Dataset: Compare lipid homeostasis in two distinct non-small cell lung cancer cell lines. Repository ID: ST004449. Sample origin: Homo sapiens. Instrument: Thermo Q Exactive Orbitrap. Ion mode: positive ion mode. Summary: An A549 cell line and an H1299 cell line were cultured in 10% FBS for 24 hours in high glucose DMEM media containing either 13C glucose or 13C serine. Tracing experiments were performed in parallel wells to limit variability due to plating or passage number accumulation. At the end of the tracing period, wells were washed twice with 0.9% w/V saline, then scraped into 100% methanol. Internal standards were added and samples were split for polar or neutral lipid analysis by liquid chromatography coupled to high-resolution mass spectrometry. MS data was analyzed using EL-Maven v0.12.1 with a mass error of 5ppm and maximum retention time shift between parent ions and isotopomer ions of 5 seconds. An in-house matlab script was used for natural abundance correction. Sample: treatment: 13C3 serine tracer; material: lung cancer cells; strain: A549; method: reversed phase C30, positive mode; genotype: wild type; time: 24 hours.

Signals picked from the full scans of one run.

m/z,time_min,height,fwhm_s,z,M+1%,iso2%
498.3634,28.22,1.4e5,5,-,-,-
830.7707,28.23,3.3e5,40,-,-,-
741.7287,28.23,2.1e5,8,-,-,-
615.4876,28.23,2.1e5,11,-,-,-
233.1105,28.23,1.7e5,68,-,-,-
735.6709,28.23,1.6e5,17,-,-,-
651.6404,28.24,2.2e5,8,-,-,-
715.6333,28.26,2.3e5,7,-,-,-
995.9114,28.27,4.1e5,16,-,-,-
847.6541,28.27,2.6e5,39,-,-,-
962.7347,28.27,2.2e5,14,-,-,-
1247.1651,28.27,1.9e5,7,-,-,-
770.7166,28.27,1.9e5,11,-,-,-
269.2584,28.29,2.5e5,46,-,-,-
635.4894,28.29,2.5e5,8,-,-,-
786.7088,28.29,1.9e5,6,-,-,-
440.3578,28.29,1.7e5,55,-,-,-
789.7267,28.29,1.7e5,10,-,-,-
542.3386,28.29,1.5e5,6,-,-,-
575.3196,28.30,3.6e5,20,-,-,-
1057.9677,28.30,2.3e5,46,-,-,-
802.7027,28.30,1.7e5,6,-,-,-
396.4197,28.30,1.6e5,8,-,-,-
589.5660,28.30,1.6e5,21,-,-,-
315.2525,28.30,1.5e5,28,-,-,-
1311.1879,28.32,2.8e5,29,1,98,-
720.6100,28.32,2.4e5,10,-,-,-
784.7295,28.32,1.8e5,15,-,-,-
358.3101,28.32,1.6e5,9,-,-,-
399.3466,28.33,1.4e5,7,-,-,-
492.4045,28.34,2.9e5,63,-,-,-
773.7313,28.36,2.0e5,24,-,-,-
815.7347,28.36,1.8e5,14,-,-,-
283.2822,28.36,1.7e5,9,-,-,-
384.2738,28.36,1.4e5,18,-,-,-
577.9493,28.37,2.3e5,6,-,-,-
651.6401,28.40,2.0e5,10,-,-,-
269.1383,28.40,1.7e5,4,-,-,-
732.5464,28.41,1.8e5,18,-,-,-
1312.1924,28.43,2.4e5,48,-,-,-
615.4875,28.43,1.9e5,8,-,-,-
519.9077,28.44,2.3e5,7,-,-,-
716.6013,28.44,1.7e5,6,-,-,-
718.6451,28.44,1.5e5,21,-,-,-
711.6396,28.46,3.7e5,55,-,-,-
791.7350,28.46,2.8e5,26,-,-,-
851.6206,28.46,2.7e5,7,-,-,-
715.6339,28.46,2.5e5,10,-,-,-
1008.9635,28.46,2.4e5,33,-,-,-
330.1623,28.46,2.2e5,12,-,-,-
498.2851,28.46,1.9e5,9,-,-,-
812.7064,28.46,1.9e5,9,-,-,-
393.2676,28.46,1.6e5,9,-,-,-
331.2163,28.46,1.6e5,10,-,-,-
439.2114,28.46,1.4e5,11,-,-,-
297.0821,28.46,1.4e5,18,-,-,-
786.7439,28.47,3.2e5,55,-,-,-
422.2534,28.47,3.2e5,26,-,-,-
422.2040,28.47,1.8e5,30,-,-,-
286.2163,28.47,1.6e5,13,-,-,-
1007.8632,28.47,1.6e5,15,-,-,-
1246.1609,28.47,1.6e5,7,-,-,-
727.6859,28.47,1.5e5,9,-,-,-
743.7199,28.49,2.1e5,10,-,-,-
696.6473,28.49,1.8e5,20,-,-,-
542.3383,28.49,1.7e5,19,-,-,-
415.3316,28.49,1.7e5,23,-,-,-
998.9225,28.50,3.3e5,6,-,-,-
723.7082,28.50,2.2e5,25,-,-,-
664.5094,28.50,1.9e5,19,-,-,-
525.4699,28.50,1.8e5,14,-,-,-
606.9699,28.50,1.8e5,16,-,-,-
452.2431,28.50,1.5e5,26,-,-,-
1020.7771,28.50,1.5e5,15,-,-,-
962.7351,28.51,2.0e5,9,-,-,-
533.2301,28.51,1.5e5,9,-,-,-
1014.9486,28.54,2.7e5,12,-,-,-
404.2440,28.54,2.0e5,6,-,-,-
613.5667,28.54,1.9e5,11,-,-,-
720.5109,28.54,1.8e5,7,-,-,-
817.7216,28.54,1.6e5,12,-,-,-
698.5921,28.54,1.4e5,8,-,-,-
724.7301,28.56,2.1e5,8,-,-,-
919.8805,28.56,1.9e5,21,-,-,-
674.5048,28.57,2.3e5,12,-,-,-
408.3105,28.57,1.7e5,26,-,-,-
388.2197,28.59,1.8e5,21,-,-,-
312.2531,28.59,1.6e5,11,-,-,-
646.6310,28.60,4.1e5,17,-,-,-
741.5780,28.60,3.6e5,67,-,-,-
801.7265,28.60,3.1e5,14,-,-,-
859.6842,28.60,3.0e5,26,-,-,-
776.6850,28.60,2.5e5,16,-,-,-
621.6021,28.60,1.9e5,12,-,-,-
905.6988,28.60,1.9e5,20,-,-,-
555.2510,28.60,1.9e5,23,-,-,-
297.2896,28.60,1.7e5,42,-,-,-
677.6925,28.60,1.6e5,14,-,-,-
338.1748,28.60,1.5e5,45,-,-,-
726.6117,28.60,1.4e5,8,-,-,-
789.6127,28.63,2.5e5,57,-,-,-
772.6926,28.63,2.4e5,22,-,-,-
710.5174,28.63,2.3e5,26,-,-,-
734.6953,28.63,1.8e5,26,-,-,-
851.6207,28.63,1.6e5,8,-,-,-
962.7357,28.67,2.3e5,8,-,-,-
519.9068,28.67,1.5e5,10,-,-,-
355.2987,28.67,1.4e5,6,-,-,-
996.9127,28.69,2.7e5,15,-,-,-
757.6968,28.69,2.0e5,21,-,-,-
390.0679,28.69,1.7e5,17,-,-,-
718.6452,28.69,1.6e5,15,-,-,-
404.2639,28.69,1.5e5,15,-,-,-
509.4750,28.70,4.3e5,7,-,-,-
378.2484,28.70,3.4e5,17,-,-,-
1026.9548,28.70,2.6e5,20,-,-,-
791.7354,28.70,2.4e5,16,-,-,-
777.7204,28.70,2.1e5,8,-,-,-
635.9900,28.70,2.1e5,5,-,-,-
690.6413,28.70,1.9e5,15,-,-,-
694.4959,28.70,1.8e5,9,-,-,-
716.6015,28.70,1.7e5,6,-,-,-
815.7356,28.70,1.7e5,12,-,-,-
479.3917,28.70,1.6e5,7,-,-,-
255.2320,28.70,1.5e5,10,-,-,-
498.3640,28.71,1.5e5,3,-,-,-
430.3888,28.71,1.5e5,6,-,-,-
405.2268,28.73,3.0e5,23,-,-,-
548.9279,28.74,2.6e5,20,-,-,-
615.4874,28.74,1.7e5,9,-,-,-
786.7089,28.77,2.5e5,16,-,-,-
554.3479,28.77,2.0e5,8,-,-,-
259.1902,28.77,1.4e5,8,-,-,-
327.0779,28.80,2.0e5,29,-,-,-
720.5116,28.80,1.7e5,9,-,-,-
490.3841,28.80,1.5e5,7,-,-,-
484.2696,28.81,3.4e5,15,-,-,-
577.9495,28.81,2.3e5,8,-,-,-
533.2304,28.81,1.6e5,4,-,-,-
412.2905,28.81,1.5e5,9,-,-,-
627.5944,28.81,1.4e5,7,-,-,-
470.3322,28.81,1.4e5,19,-,-,-
386.1959,28.83,2.8e5,32,-,-,-
356.2277,28.83,2.7e5,35,-,-,-
241.2272,28.83,2.3e5,7,-,-,-
743.7201,28.83,2.3e5,15,-,-,-
830.7698,28.83,2.2e5,7,-,-,-
874.7783,28.83,2.2e5,9,-,-,-
421.2989,28.83,2.0e5,38,-,-,-
466.3798,28.83,1.7e5,15,-,-,-
565.5374,28.83,1.7e5,15,-,-,-
384.2071,28.83,1.7e5,21,-,-,-
434.3112,28.83,1.6e5,8,-,-,-
479.3922,28.83,1.5e5,4,-,-,-
421.3500,28.83,1.4e5,7,-,-,-
483.2715,28.84,2.2e5,51,-,-,-
525.4700,28.84,1.8e5,13,-,-,-
998.9236,28.84,1.7e5,12,-,-,-
457.2415,28.84,1.5e5,29,-,-,-
539.3119,28.86,2.0e5,21,-,-,-
442.3011,28.86,1.5e5,11,-,-,-
443.1831,28.87,1.9e5,18,-,-,-
635.4889,28.87,1.6e5,22,-,-,-
344.2275,28.87,1.4e5,10,-,-,-
697.5877,28.93,2.3e5,32,-,-,-
1041.9263,28.93,1.7e5,5,-,-,-
452.2427,28.93,1.7e5,7,-,-,-
695.6941,28.94,2.0e5,26,-,-,-
1246.1627,28.94,1.9e5,18,-,-,-
732.5465,28.94,1.9e5,33,-,-,-
481.4726,28.94,1.8e5,18,-,-,-
331.2166,28.94,1.6e5,5,-,-,-
643.5787,28.94,1.6e5,12,-,-,-
688.6044,28.94,1.5e5,9,-,-,-
381.3835,28.94,1.4e5,15,-,-,-
712.6416,28.96,2.0e5,17,-,-,-
815.7794,28.97,2.7e5,48,-,-,-
802.7020,28.97,2.0e5,11,-,-,-
370.3508,28.97,1.9e5,28,-,-,-
1008.9623,28.97,1.9e5,24,-,-,-
798.6912,28.97,1.7e5,11,-,-,-
498.3631,28.97,1.6e5,9,-,-,-
393.2673,28.97,1.6e5,10,-,-,-
404.2441,28.98,2.0e5,9,-,-,-
283.1749,28.98,1.6e5,26,-,-,-
1007.8642,29.01,2.3e5,5,-,-,-
938.6978,29.01,2.1e5,11,-,-,-
718.6449,29.01,1.9e5,5,-,-,-
533.2299,29.01,1.8e5,9,-,-,-
465.4045,29.01,1.5e5,7,-,-,-
332.2065,29.01,1.4e5,26,-,-,-
441.2975,29.03,2.7e5,19,-,-,-
727.6875,29.03,2.0e5,9,-,-,-
458.2960,29.03,1.5e5,9,-,-,-
417.3765,29.04,2.8e5,40,-,-,-
424.2116,29.04,2.1e5,72,-,-,-
443.1827,29.04,2.1e5,11,-,-,-
498.2850,29.04,1.7e5,4,-,-,-
259.1902,29.04,1.6e5,30,-,-,-
442.3010,29.04,1.5e5,7,-,-,-
